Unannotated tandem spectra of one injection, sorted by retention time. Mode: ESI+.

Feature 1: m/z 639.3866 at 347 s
137.1406|2.71%;169.1364|2.64%;185.1357|2.44%;200.0947|2.58%;207.1425|2.98%;209.1571|2.61%;210.1379|2.37%;229.1745|2.85%;245.1166|4.41%;257.0458|2.68%;275.2035|2.51%;293.2121|5.59%;294.2114|2.61%;309.1686|3.59%;311.2212|2.51%;331.1858|100.00%;332.1902|11.25%;332.3137|4.58%;333.2021|59.57%;334.2042|9.90%;335.2133|4.34%;341.1241|2.51%;383.1764|2.41%;393.9586|2.98%;464.2936|3.63%;465.3360|3.05%;481.0774|2.37%;602.0345|3.32%

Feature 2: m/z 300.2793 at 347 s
97.1072|5.58%;102.0982|5.15%;113.0683|6.02%;123.1210|4.71%;128.1076|6.72%;140.1476|100.00%;143.0969|6.11%;151.1165|5.06%;181.0956|4.89%;182.1621|5.50%;183.1002|8.99%;193.9997|5.32%;202.1037|8.90%;208.1775|6.11%;209.1554|24.61%;235.1661|11.08%;239.0566|4.80%;239.1691|5.93%;257.2374|4.80%;261.0471|4.89%;264.1071|4.89%;275.1956|8.29%;282.2777|21.98%;282.3123|25.73%;283.2661|5.76%;283.2942|4.97%;284.2865|5.41%;298.3036|25.93%

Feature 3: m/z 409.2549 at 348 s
140.0715|4.14%;145.1029|4.25%;146.0584|3.92%;147.1190|8.28%;156.0385|4.25%;157.1039|7.47%;169.0503|10.70%;183.0603|7.85%;184.0724|7.79%;187.1122|5.05%;208.1475|4.09%;224.1386|3.98%;225.1514|3.87%;245.1079|4.57%;273.0950|4.57%;276.1144|6.77%;280.1643|9.78%;281.0868|4.30%;281.1355|100.00%;282.1401|14.20%;294.2438|9.63%;314.1692|4.03%;321.1390|4.57%;321.1706|30.96%;322.1721|12.48%;349.1631|4.35%;407.3088|4.14%;409.2605|7.04%

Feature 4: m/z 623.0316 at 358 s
269.9348|4.18%;287.9468|3.89%;289.9447|6.84%;290.9276|4.11%;329.9585|4.27%;331.9539|11.13%;351.9589|8.51%;353.9563|4.93%;373.9633|4.96%;393.9696|22.58%;395.9636|4.20%;413.9760|13.73%;415.9708|13.22%;455.9860|16.68%;457.9824|7.19%;475.9939|19.99%;477.9883|39.13%;478.9880|4.99%;540.0053|99.55%;541.0077|13.47%;558.0155|33.39%;623.0318|100.00%

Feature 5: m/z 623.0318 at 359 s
269.9375|3.82%;289.9420|5.28%;291.9403|4.23%;331.9527|11.88%;333.9500|4.44%;351.9605|8.04%;353.9556|4.69%;393.9691|17.62%;395.9659|4.28%;413.9756|12.97%;415.9739|13.84%;455.9866|17.83%;457.9814|5.56%;475.9938|18.59%;477.9879|40.07%;478.9865|4.67%;540.0050|92.35%;541.0071|10.34%;558.0160|30.65%;559.0196|4.11%;623.0308|100.00%

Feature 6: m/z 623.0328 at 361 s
211.1437|4.48%;269.9360|4.66%;287.9474|4.39%;289.9427|7.49%;324.2259|5.83%;329.9584|5.22%;331.9525|10.70%;351.9595|9.00%;352.9461|3.76%;353.9554|5.52%;393.9708|23.41%;413.9739|13.90%;415.9718|14.16%;455.9865|18.73%;457.9830|6.18%;475.9924|24.11%;477.9886|41.03%;478.9890|5.63%;540.0043|100.00%;541.0095|11.60%;558.0162|31.64%;623.0312|97.99%

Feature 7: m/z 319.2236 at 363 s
109.0563|5.71%;121.0678|5.23%;135.0803|16.65%;145.0536|5.80%;146.9913|6.85%;148.0915|5.14%;154.1381|5.99%;164.1246|7.61%;165.0109|5.80%;166.0158|5.14%;189.1025|5.80%;197.0478|5.80%;204.1557|5.52%;207.1136|4.95%;213.1208|4.85%;216.1252|6.09%;219.0637|5.52%;219.1740|5.52%;230.1358|7.61%;234.1453|7.80%;237.1080|6.66%;245.1482|6.09%;261.1670|5.33%;301.2099|30.44%;302.2160|6.09%;319.2224|100.00%

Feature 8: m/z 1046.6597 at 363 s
184.0750|1.52%;368.2547|0.92%;369.2572|0.56%;453.3022|1.59%;522.3597|0.60%;544.3452|0.62%;567.3502|0.75%;568.3454|0.51%;666.4189|0.59%;667.4208|0.63%;751.4719|0.94%;752.4778|1.00%;753.4697|0.56%;809.4933|0.73%;908.5748|0.60%;909.5661|0.53%;1046.6646|100.00%

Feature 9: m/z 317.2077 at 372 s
95.0967|4.38%;107.0732|4.89%;107.0911|6.01%;109.1071|5.24%;117.0850|6.35%;119.0915|10.47%;133.0945|4.98%;141.0979|4.38%;145.0509|5.15%;146.0564|5.06%;149.1256|4.38%;159.1227|5.24%;161.0288|5.24%;163.1520|6.01%;175.1181|4.46%;203.1767|5.66%;218.1896|4.64%;234.1526|4.81%;243.2025|6.01%;251.0851|5.15%;255.0942|4.64%;259.1215|5.32%;271.1258|4.98%;282.2932|5.84%;311.1584|4.46%;315.1626|7.64%;315.1902|4.89%;317.2089|100.00%

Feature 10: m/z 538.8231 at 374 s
284.1644|0.92%;289.1539|2.31%;312.6738|1.48%;317.6657|1.17%;338.6870|2.96%;339.1894|1.61%;352.1946|2.01%;355.1957|1.45%;360.1910|0.98%;361.1975|1.46%;372.2110|1.09%;381.2137|2.56%;381.7160|1.08%;395.7268|0.95%;404.7308|1.32%;438.2393|0.97%;457.2631|1.26%;466.2694|2.95%;466.7688|1.26%;520.8105|5.32%;521.3133|3.21%;529.8176|25.68%;530.3197|14.71%;530.8208|4.87%;531.3214|1.66%;531.8131|0.98%;536.6132|1.17%;538.8224|100.00%

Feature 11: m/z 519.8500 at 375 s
118.1265|17.11%;129.1055|10.47%;184.1708|20.98%;200.1035|6.71%;212.1653|75.73%;213.1685|9.47%;214.1194|10.11%;231.2071|6.87%;242.1510|8.97%;257.1248|12.49%;269.1853|100.00%;270.1882|16.82%;271.1406|15.01%;271.1767|15.54%;282.1803|9.08%;299.1711|28.86%;328.1976|9.47%;340.2584|23.84%;356.1918|26.32%;367.2322|11.65%;368.2531|47.88%;369.2547|10.71%;370.2062|7.69%;384.2230|10.46%;441.2495|7.72%;441.2784|11.11%;453.3057|16.28%;469.2759|9.28%

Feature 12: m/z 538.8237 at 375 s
212.1664|1.82%;289.1582|3.71%;303.1546|1.65%;317.6710|1.45%;338.6897|2.70%;339.1903|2.76%;352.1929|3.37%;355.1989|2.01%;361.2022|2.46%;372.2068|1.74%;381.2150|3.51%;381.7150|1.75%;395.7289|1.70%;404.7317|2.42%;438.2365|1.69%;438.7360|1.54%;457.2593|1.70%;466.2642|3.51%;466.7684|1.85%;467.2632|1.45%;520.8176|6.30%;521.3118|2.94%;529.8182|26.22%;530.3183|19.62%;530.8196|4.57%;531.3240|1.72%;536.6093|5.31%;538.8231|100.00%

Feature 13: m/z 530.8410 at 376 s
118.1255|31.81%;129.1063|14.32%;184.1709|42.14%;185.1278|3.63%;200.1026|3.24%;212.1660|77.25%;213.1682|13.66%;214.1225|5.27%;231.2110|7.98%;238.1444|3.56%;269.1855|100.00%;270.1881|21.48%;283.1761|3.56%;299.1731|8.60%;310.2126|4.45%;317.2048|5.70%;340.2570|17.79%;341.2625|6.27%;353.2246|3.51%;362.2390|4.38%;368.2538|34.30%;369.2584|12.90%;370.2092|3.70%;384.2222|4.04%;453.3036|12.82%;455.2591|3.67%;463.2696|5.29%;469.2825|5.98%

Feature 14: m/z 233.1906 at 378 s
107.0541|100.00%;108.0566|5.38%;121.0670|9.53%;122.0758|2.94%;135.0844|42.41%;149.0991|2.43%;163.1144|12.32%

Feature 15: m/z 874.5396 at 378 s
184.0751|80.08%;296.1957|35.84%;300.1574|36.89%;381.2472|53.42%;399.2240|37.74%;412.2508|22.14%;413.2390|69.09%;440.2470|21.37%;484.2773|28.88%;498.2924|80.08%;499.2935|33.50%;509.3066|26.05%;512.3082|100.00%;513.3129|23.75%;523.3244|27.66%;608.3777|54.15%;612.4080|90.72%;613.4152|22.05%;626.3578|18.19%;626.4227|21.29%;634.3901|34.79%;711.4044|32.71%;725.4212|68.85%;726.4208|28.22%;736.4388|19.25%;824.4895|23.95%;839.5400|40.80%;840.5339|23.95%

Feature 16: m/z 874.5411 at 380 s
184.0753|96.24%;286.1416|13.31%;296.1962|27.73%;300.1531|25.59%;355.1970|17.05%;381.2471|35.69%;399.2240|31.45%;412.2584|19.13%;413.2380|38.01%;440.2523|31.96%;484.2734|14.65%;498.2904|100.00%;499.2936|27.00%;509.3092|16.86%;512.3064|24.07%;523.3217|16.72%;608.3782|31.10%;609.3811|13.26%;612.4084|54.44%;613.4108|21.55%;626.3561|14.03%;626.4207|24.79%;634.3847|22.52%;711.4025|18.99%;725.4249|47.09%;726.4233|20.89%;824.4815|13.87%;839.5347|22.38%

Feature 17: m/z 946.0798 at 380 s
270.1444|5.18%;282.1821|7.42%;355.1981|21.73%;356.1986|2.97%;356.2273|2.63%;357.2097|3.01%;374.2401|6.96%;381.2524|4.39%;440.2503|33.52%;441.2542|7.14%;484.3123|2.67%;509.3064|5.14%;568.3095|6.65%;637.3642|3.78%;653.3641|25.85%;654.3704|9.61%;738.4155|35.96%;739.4196|13.22%;740.4238|3.62%;754.4833|100.00%;755.4888|41.48%;756.4894|9.10%;757.4876|2.70%;768.5001|16.81%;769.5002|8.53%;851.5008|9.82%;852.5138|4.64%;938.5419|3.78%

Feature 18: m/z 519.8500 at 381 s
118.1272|14.59%;129.1064|9.29%;184.1712|24.15%;200.1047|9.35%;212.1654|78.22%;213.1697|8.78%;214.1192|7.48%;242.1520|12.72%;243.1464|6.17%;257.1271|11.53%;269.1873|100.00%;270.1884|14.17%;270.2180|10.07%;271.1410|11.50%;271.1777|20.67%;282.1810|9.08%;299.1714|28.37%;328.1996|7.46%;340.2594|20.90%;356.1929|19.09%;367.2367|7.99%;368.2551|31.37%;369.2612|7.90%;370.2070|7.23%;384.2229|11.90%;441.2838|9.71%;453.3057|11.61%;469.2768|9.92%

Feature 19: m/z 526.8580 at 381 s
118.1266|14.66%;129.1064|7.69%;198.1868|44.53%;200.1037|8.51%;214.1196|9.56%;226.1801|84.18%;227.1825|11.37%;242.1506|9.67%;257.1236|8.61%;271.1408|15.62%;271.1757|14.43%;282.1789|6.18%;283.2007|100.00%;284.2050|15.16%;299.1708|32.81%;300.1739|6.11%;328.1970|10.53%;354.2733|15.20%;356.1913|32.03%;367.2301|10.32%;370.2040|9.22%;382.2672|33.35%;383.2710|8.42%;384.2243|14.49%;441.2777|11.07%;455.2603|6.89%;467.3192|16.27%;469.2764|9.85%

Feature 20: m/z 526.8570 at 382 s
118.1286|22.31%;198.1873|75.15%;200.1050|11.93%;214.1184|10.73%;226.1809|88.09%;227.1834|13.31%;231.2092|12.92%;242.1486|8.99%;257.1240|15.94%;269.1879|8.78%;271.1414|13.71%;271.1762|10.05%;283.2017|100.00%;284.2041|9.38%;299.1720|40.62%;328.1986|11.54%;342.2126|7.40%;354.2720|17.02%;356.1900|27.86%;356.2269|7.79%;367.2280|7.61%;370.2102|7.31%;382.2679|34.55%;384.2315|15.64%;427.2667|7.91%;441.2778|8.78%;467.3194|12.77%;469.2752|8.00%

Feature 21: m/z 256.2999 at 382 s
95.0889|5.80%;96.0974|3.64%;109.1041|3.47%;123.0811|3.81%;131.0884|6.48%;155.0877|3.35%;180.0920|3.47%;189.0915|3.07%;192.0918|3.07%;195.0302|3.41%;218.1257|4.09%;245.1091|5.06%;256.2997|100.00%

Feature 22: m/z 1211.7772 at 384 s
614.3702|0.54%;1211.7811|100.00%

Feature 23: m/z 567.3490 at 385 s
101.0762|11.74%;128.0742|11.15%;145.1008|2.61%;197.1299|2.95%;214.1548|3.53%;228.1328|3.72%;242.1480|4.40%;256.1294|100.00%;257.1311|14.69%;341.2156|3.31%;369.2105|22.06%;370.2133|3.86%;564.6456|2.10%

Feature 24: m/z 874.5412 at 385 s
296.1967|20.85%;300.1547|29.10%;381.2486|43.80%;399.2283|6.88%;413.2401|42.82%;414.2401|7.79%;426.2720|9.30%;498.2905|100.00%;499.2929|27.25%;500.2966|8.47%;509.3059|10.83%;510.3063|6.76%;537.3415|15.89%;612.4074|73.14%;613.4099|21.40%;622.3894|27.76%;623.3931|8.39%;626.3536|10.83%;634.3888|7.56%;697.4589|8.86%;711.4046|47.56%;712.4055|19.24%;750.4507|11.91%;751.4597|7.40%;810.4740|22.31%;811.4632|9.38%;853.5492|27.69%;854.5529|13.56%

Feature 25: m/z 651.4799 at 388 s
166.0999|6.34%;177.1259|67.68%;178.1281|5.69%;195.1011|8.78%;195.1355|8.20%;199.1116|3.16%;207.0998|65.33%;208.1071|3.84%;221.1188|5.45%;235.1316|3.54%;236.1385|3.16%;247.0858|3.12%;247.1309|4.02%;261.2174|3.14%;270.1406|3.30%;271.1243|2.55%;297.2406|3.82%;317.1964|3.20%;319.2221|8.12%;320.2252|2.79%;335.2166|5.81%;337.2341|100.00%;338.2421|14.11%;339.1925|4.48%;353.2051|10.07%;355.2047|2.67%;371.2111|2.87%;649.4500|17.11%

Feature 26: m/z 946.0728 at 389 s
270.1461|7.60%;282.1804|11.36%;353.1995|17.86%;355.1960|28.47%;375.2224|7.13%;395.2633|7.60%;440.2491|41.85%;441.2551|9.93%;523.3235|8.98%;568.3065|8.12%;631.4241|37.99%;632.4254|17.79%;652.3683|5.47%;653.3619|34.69%;654.3646|11.85%;724.3967|7.14%;738.4133|37.65%;739.4174|12.54%;752.4314|6.84%;755.4667|40.75%;756.4707|16.93%;768.4971|38.04%;769.4851|100.00%;770.4874|40.94%;771.4903|10.68%;837.4863|17.37%;838.4849|9.39%;851.5001|5.45%

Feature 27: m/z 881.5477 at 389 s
282.1453|8.59%;296.1965|17.32%;300.1552|31.42%;381.2487|22.36%;412.2534|14.36%;413.2392|54.25%;414.2430|15.09%;498.2933|25.22%;499.2939|9.19%;509.3057|14.71%;512.3081|100.00%;513.3090|27.15%;523.3228|15.64%;608.3775|26.81%;609.3815|9.95%;612.4070|49.46%;613.4095|18.01%;626.4230|16.21%;639.3851|10.64%;640.3719|10.79%;725.4208|18.55%;736.4360|12.43%;739.4366|39.53%;740.4388|13.17%;838.5092|12.84%;839.5343|27.71%;840.5341|12.72%;853.5496|9.78%

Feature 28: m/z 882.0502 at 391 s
184.0730|16.08%;282.1429|10.41%;296.1951|18.05%;300.1544|37.06%;327.2003|10.00%;381.2456|28.71%;412.2538|11.06%;413.2386|68.31%;414.2401|15.83%;498.2912|44.48%;499.2896|9.72%;509.3125|12.45%;512.3073|100.00%;513.3129|25.29%;523.3192|14.04%;608.3767|31.79%;612.4063|38.53%;613.4030|11.61%;626.4169|18.62%;639.3754|15.77%;640.3716|10.60%;725.4178|15.16%;736.4373|9.60%;739.4348|30.79%;740.4409|18.21%;838.5026|9.31%;839.5292|18.98%;840.5430|12.35%

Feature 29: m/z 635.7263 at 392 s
128.0746|6.84%;169.1353|11.24%;197.1292|24.28%;199.1095|61.47%;214.1192|9.06%;229.1565|9.38%;242.1512|15.86%;270.1450|100.00%;271.1493|16.53%;282.1815|61.67%;283.1842|11.15%;299.1716|34.25%;319.2234|9.60%;327.2026|8.82%;355.1970|92.68%;356.2016|17.31%;357.2109|11.29%;374.2392|8.02%;384.2224|22.45%;395.2638|17.36%;412.2551|8.86%;440.2492|35.47%;441.2514|8.29%;481.2792|7.73%;497.3083|8.97%;523.3251|10.16%;566.3304|6.98%;612.3688|6.58%

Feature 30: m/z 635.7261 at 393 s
128.0753|6.47%;169.1360|15.67%;197.1292|25.24%;199.1081|64.65%;200.1118|9.59%;209.1182|14.31%;214.1198|11.22%;228.1718|6.51%;242.1514|18.49%;270.1443|100.00%;271.1463|16.19%;282.1812|59.62%;283.1862|12.65%;299.1707|37.45%;319.2206|11.46%;341.2048|12.38%;355.1968|91.36%;356.2038|14.40%;357.2094|9.59%;367.2729|7.61%;374.2425|7.18%;384.2250|17.72%;395.2630|14.17%;412.2487|6.32%;440.2489|25.37%;441.2474|7.94%;481.2697|6.67%;523.3241|9.75%

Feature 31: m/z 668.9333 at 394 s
118.1266|9.55%;129.1052|11.98%;184.1721|9.73%;212.1663|36.50%;242.1496|11.40%;269.1863|87.26%;270.1900|11.67%;271.1773|7.21%;299.1719|25.10%;340.2596|36.72%;356.1945|17.64%;368.2535|100.00%;369.2571|20.89%;384.2236|15.27%;413.2139|6.17%;441.2460|6.62%;441.2804|14.69%;453.3059|58.20%;454.3095|16.20%;469.2772|21.80%;484.2895|7.57%;510.3313|6.82%;512.2843|14.56%;567.3499|12.66%;586.3923|7.51%;597.3395|15.27%;654.3618|9.43%;666.4228|10.77%

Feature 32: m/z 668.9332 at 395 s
118.1259|11.40%;129.1046|8.50%;184.1709|8.81%;212.1651|39.72%;214.1178|7.32%;231.2081|7.90%;242.1487|9.67%;269.1859|80.66%;270.1884|12.83%;271.1783|10.47%;299.1700|23.36%;340.2568|36.91%;341.2610|8.45%;356.1919|14.81%;368.2526|100.00%;369.2557|20.00%;384.2278|10.66%;441.2488|7.48%;441.2807|12.73%;453.3055|55.62%;454.3088|12.61%;469.2756|21.13%;512.2778|13.93%;567.3495|12.26%;597.3336|14.86%;622.0317|7.42%;654.3582|7.27%;666.4191|10.59%

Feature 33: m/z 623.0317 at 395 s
269.9364|4.32%;287.9483|4.53%;289.9432|5.11%;291.9375|4.29%;311.9499|3.72%;331.9545|10.80%;351.9592|8.94%;353.9548|4.26%;391.9745|3.97%;393.9691|19.91%;395.9641|4.24%;413.9743|10.86%;415.9731|13.65%;455.9875|19.98%;457.9807|5.56%;475.9932|20.14%;477.9894|39.53%;478.9858|4.28%;540.0051|100.00%;541.0085|10.03%;558.0165|34.11%;623.0325|93.11%

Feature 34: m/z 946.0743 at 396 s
282.1815|15.89%;341.1807|17.88%;355.1950|9.62%;375.2188|6.29%;395.2622|15.62%;426.2356|17.86%;440.2496|18.31%;454.2617|15.56%;523.3245|6.68%;524.3248|6.85%;639.3488|14.56%;640.3496|6.03%;652.3743|7.65%;653.3581|12.12%;667.3759|12.25%;724.4019|21.48%;725.4002|6.76%;738.4174|12.83%;739.4152|5.75%;752.4293|14.45%;753.4292|7.33%;768.4982|59.13%;769.4868|100.00%;770.4898|39.60%;771.4873|9.29%;837.4802|24.29%;838.4911|11.08%;839.4901|5.54%

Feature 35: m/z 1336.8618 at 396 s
282.1802|10.99%;368.2474|9.47%;384.2247|10.53%;453.3024|33.67%;510.3235|11.68%;512.2799|9.54%;540.3100|9.62%;554.3243|11.22%;567.3455|25.20%;568.3634|10.08%;586.3947|27.93%;587.3983|12.83%;597.3392|18.77%;666.4209|48.93%;667.4175|18.32%;751.4719|100.00%;752.4746|66.65%;865.5185|25.12%;964.5896|33.52%;965.5971|18.25%;1049.6362|64.94%;1050.6389|45.58%;1051.6396|10.30%;1106.6550|12.52%;1125.7001|10.61%;1219.7375|27.49%;1220.7439|28.86%;1221.7478|13.59%

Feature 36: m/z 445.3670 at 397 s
107.0905|16.85%;109.1062|29.10%;121.1034|24.91%;133.1049|34.91%;135.1170|18.23%;145.1051|20.12%;147.1195|22.41%;157.1039|33.54%;159.1200|21.13%;161.0989|24.91%;161.1355|17.31%;173.0981|100.00%;175.1132|66.41%;185.1346|17.36%;191.1086|87.89%;201.1658|18.48%;213.1268|16.19%;215.1449|16.75%;247.2402|19.09%;251.1781|27.47%;267.1727|23.12%;269.1912|42.87%;287.1994|76.71%;343.2650|19.96%;409.3453|51.32%;427.3537|75.54%;428.3610|27.56%;445.3647|39.62%

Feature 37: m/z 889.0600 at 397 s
296.1951|11.17%;300.1546|33.59%;327.2034|6.88%;381.2486|22.40%;382.2591|5.66%;412.2556|9.99%;413.2380|47.90%;414.2444|10.94%;438.2720|6.04%;498.2888|10.55%;509.3051|12.12%;512.3068|100.00%;513.3093|27.95%;523.3195|10.25%;608.3745|20.52%;609.3804|10.06%;612.4038|9.22%;626.4203|37.16%;627.4195|13.73%;639.3860|6.30%;640.3726|9.41%;736.4362|7.64%;739.4338|40.55%;740.4356|12.30%;838.5103|8.41%;839.5228|7.61%;853.5529|18.26%;854.5527|10.74%

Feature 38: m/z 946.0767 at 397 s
270.1445|2.98%;282.1807|8.54%;355.1973|11.95%;356.1993|2.97%;357.2115|2.45%;374.2374|4.57%;395.2647|5.81%;440.2483|23.61%;441.2517|4.88%;468.3150|2.04%;523.3228|6.29%;568.3094|5.19%;651.3831|3.75%;652.3808|2.37%;653.3606|19.53%;654.3638|6.47%;738.4142|29.22%;739.4179|11.08%;740.4253|2.54%;751.4788|3.11%;768.4972|100.00%;769.4989|48.68%;770.5016|13.59%;771.5056|2.46%;851.5019|10.04%;852.5023|5.56%;922.5399|9.06%;923.5380|4.73%

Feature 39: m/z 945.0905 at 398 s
270.1445|3.37%;282.1805|9.10%;355.1971|13.59%;356.2042|3.62%;357.2132|2.44%;374.2392|5.98%;395.2654|7.07%;440.2500|29.10%;441.2547|6.57%;467.3114|3.68%;468.3164|2.88%;523.3239|8.05%;524.3304|2.66%;568.3067|4.12%;651.3824|6.73%;653.3631|22.39%;654.3666|6.90%;738.4166|28.78%;739.4217|11.49%;751.4780|2.73%;768.4989|100.00%;769.5016|46.44%;770.5023|13.83%;771.5026|2.58%;851.5082|8.41%;852.5018|4.17%;922.5428|10.42%;923.5424|5.12%

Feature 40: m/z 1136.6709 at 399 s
199.1109|2.06%;261.1146|2.21%;270.1460|10.44%;355.1967|49.78%;356.2018|6.56%;440.2489|100.00%;441.2499|30.42%;442.2544|3.98%;568.3112|13.95%;569.3109|3.82%;653.3621|69.48%;654.3652|25.63%;655.3741|5.58%;738.4135|94.58%;739.4176|36.04%;740.4190|10.79%;741.4374|2.01%;851.5008|28.30%;852.5009|12.59%;853.5091|5.05%;920.5342|3.34%;938.5380|8.17%;939.5363|4.33%;1033.6093|8.97%;1034.6146|4.63%;1035.6033|2.47%;1136.6747|13.68%

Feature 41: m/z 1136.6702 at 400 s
261.1112|5.63%;270.1451|9.91%;355.1964|62.01%;356.1980|7.64%;384.2195|3.59%;440.2489|100.00%;441.1915|3.26%;441.2550|26.22%;468.3174|3.46%;568.3080|16.38%;569.3062|4.41%;653.3607|70.90%;654.3614|21.37%;655.3727|7.35%;695.3735|3.23%;697.4163|4.03%;738.4162|76.07%;739.4211|37.01%;740.4185|9.68%;851.5045|25.81%;852.5029|10.44%;853.5098|3.95%;921.5338|3.15%;938.5486|6.32%;1033.6099|5.94%;1033.6740|3.49%;1034.6133|3.65%;1136.6847|12.66%

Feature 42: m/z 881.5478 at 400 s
184.0741|26.83%;296.1971|19.53%;300.1499|38.13%;327.2046|17.03%;381.2463|27.42%;382.2520|16.67%;413.2412|88.38%;414.2441|24.61%;426.2652|28.39%;452.2822|12.60%;467.3110|13.71%;468.3173|12.54%;497.3077|12.42%;498.2929|100.00%;499.2878|27.81%;509.3090|21.46%;512.3073|28.69%;513.3107|13.42%;537.3430|16.85%;612.4062|75.78%;613.4077|25.42%;622.3906|32.89%;725.4193|86.72%;726.4254|32.13%;824.5062|14.75%;825.4984|13.42%;853.5534|22.22%;854.5608|21.23%

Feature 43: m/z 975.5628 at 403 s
270.1418|4.97%;282.1808|3.25%;355.1976|15.81%;375.2252|3.26%;440.2495|24.22%;441.2563|5.61%;568.2963|3.74%;653.3586|24.70%;654.3671|6.88%;738.4174|24.43%;739.4161|13.63%;769.4851|28.53%;770.4807|12.47%;771.4780|3.51%;791.4605|65.52%;792.4720|27.05%;793.4697|8.79%;794.4845|3.09%;807.4447|11.20%;808.4372|6.49%;851.4961|11.05%;852.5052|5.22%;938.5273|6.04%;972.0554|8.76%;972.5419|15.33%;973.0521|7.93%;973.5601|6.90%;975.5644|100.00%

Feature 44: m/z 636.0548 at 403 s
128.0737|9.28%;169.1357|15.93%;197.1297|36.13%;199.1092|72.90%;209.1178|8.26%;214.1186|13.02%;229.1534|8.16%;242.1528|22.47%;270.1453|100.00%;271.1516|14.51%;282.1819|78.76%;283.1820|16.83%;299.1706|36.94%;300.1747|7.53%;313.1888|7.56%;327.2029|8.51%;340.1811|7.00%;355.1974|90.92%;356.1998|16.85%;357.2124|9.36%;375.2196|7.99%;384.2246|20.12%;395.2644|15.49%;440.2499|28.37%;441.2525|9.38%;481.2778|8.15%;497.3094|7.86%;523.3240|9.21%

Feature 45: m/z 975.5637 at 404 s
270.1472|10.47%;296.1991|7.70%;355.1964|20.95%;440.2461|54.93%;441.2533|24.06%;442.2573|8.11%;467.3278|7.90%;483.3067|13.24%;484.3115|16.02%;568.3157|16.16%;653.3574|21.22%;654.3790|12.76%;738.4151|45.85%;739.4197|19.14%;740.4016|11.03%;769.4777|46.73%;770.4808|15.67%;791.4627|100.00%;792.4610|37.18%;793.4549|17.90%;804.5011|12.00%;807.4347|16.64%;808.4342|20.04%;851.5070|19.63%;938.5428|9.08%;972.5435|27.61%;973.0470|9.99%;975.5648|73.39%

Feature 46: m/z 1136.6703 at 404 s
212.1435|4.58%;226.1233|4.78%;261.1093|5.63%;270.1414|15.49%;271.1480|5.03%;299.1638|4.73%;300.1791|5.93%;355.1938|61.96%;356.2021|8.67%;440.2468|100.00%;441.2544|26.90%;457.2814|5.03%;468.2879|4.88%;498.2905|5.18%;568.3105|21.57%;653.3621|64.70%;654.3613|19.97%;655.3799|5.73%;681.3244|5.58%;738.4131|83.98%;739.4133|33.67%;740.4196|5.43%;851.5039|26.83%;852.4959|10.26%;853.5148|4.48%;938.5346|11.35%;1033.6096|4.88%;1136.6825|11.30%

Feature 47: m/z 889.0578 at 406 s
282.1443|8.95%;296.1979|14.88%;300.1555|34.96%;381.2473|27.49%;413.2379|52.39%;414.2381|13.32%;426.2708|16.94%;498.2893|29.79%;499.2911|8.37%;509.3095|10.34%;512.3051|100.00%;513.3087|26.22%;537.3361|13.89%;612.4053|54.39%;613.4100|18.79%;622.0326|7.04%;622.3916|23.36%;623.3962|7.11%;626.4244|13.95%;653.4011|9.71%;725.4170|12.74%;726.4215|6.29%;739.4330|34.47%;740.4386|16.63%;750.4524|8.64%;838.4987|8.44%;853.5544|25.27%;854.5508|9.63%

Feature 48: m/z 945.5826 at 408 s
270.1443|4.45%;282.1816|10.72%;355.1967|18.10%;356.1980|3.26%;357.2122|2.48%;375.2228|5.62%;383.2625|2.48%;395.2654|10.30%;440.2493|33.28%;441.2523|6.41%;468.3185|3.08%;523.3226|8.25%;568.3123|3.87%;652.3676|6.80%;653.3630|22.69%;654.3655|7.99%;655.3727|2.20%;738.4166|27.88%;739.4213|12.15%;740.4225|2.50%;769.4829|100.00%;770.4861|44.92%;771.4913|12.54%;772.4984|2.36%;851.5015|10.11%;852.5037|4.38%;922.5419|9.35%;923.5456|5.68%

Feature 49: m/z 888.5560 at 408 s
282.1439|10.11%;296.1948|17.85%;300.1556|29.57%;301.1552|7.38%;381.2487|19.49%;413.2388|64.89%;414.2403|15.14%;426.2702|15.61%;498.2889|7.66%;509.3079|11.65%;512.3060|100.00%;513.3113|35.77%;537.3389|17.05%;538.3428|7.78%;612.4080|52.98%;613.4120|21.81%;614.4193|8.53%;622.3945|20.30%;623.3949|8.09%;640.3721|11.99%;653.3956|10.08%;697.4574|6.81%;739.4376|41.04%;740.4366|14.23%;750.4499|8.00%;838.5014|8.41%;853.5478|21.44%;854.5559|12.12%

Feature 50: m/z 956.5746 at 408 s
270.1445|10.51%;282.1789|10.81%;355.1974|30.10%;356.1975|5.87%;357.2130|5.56%;395.2679|6.81%;440.2489|47.29%;441.2536|9.24%;454.2647|5.62%;481.2917|11.71%;499.2994|7.84%;568.3095|8.11%;653.3633|28.66%;654.3643|9.58%;738.4170|35.96%;739.4182|14.55%;740.4330|6.49%;768.4949|6.14%;769.4823|38.92%;770.4823|21.33%;771.4803|10.11%;783.5085|5.63%;791.4661|100.00%;792.4685|41.72%;793.4625|11.15%;851.5081|11.24%;852.5130|6.00%;922.5412|7.71%

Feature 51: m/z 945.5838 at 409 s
270.1476|8.26%;282.1804|19.54%;355.1968|20.96%;356.2036|7.07%;375.2239|7.45%;383.2603|3.79%;395.2671|11.69%;440.2493|37.23%;441.2509|8.38%;468.3178|6.68%;481.2940|4.65%;482.2947|5.21%;523.3224|10.35%;524.3256|4.90%;568.3131|8.17%;652.3625|7.40%;653.3610|27.91%;654.3640|7.76%;738.4141|33.62%;739.4179|13.43%;740.4212|3.84%;769.4843|100.00%;770.4852|42.58%;771.4963|11.73%;851.4980|10.56%;852.5104|5.11%;922.5381|10.92%;923.5397|4.67%

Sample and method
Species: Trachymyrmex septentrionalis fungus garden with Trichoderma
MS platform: impact
Sample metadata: extract: dichloromethane-methanol 2:1; treatment: Trichoderma sp. JKS1921; material: fungus garden
Project: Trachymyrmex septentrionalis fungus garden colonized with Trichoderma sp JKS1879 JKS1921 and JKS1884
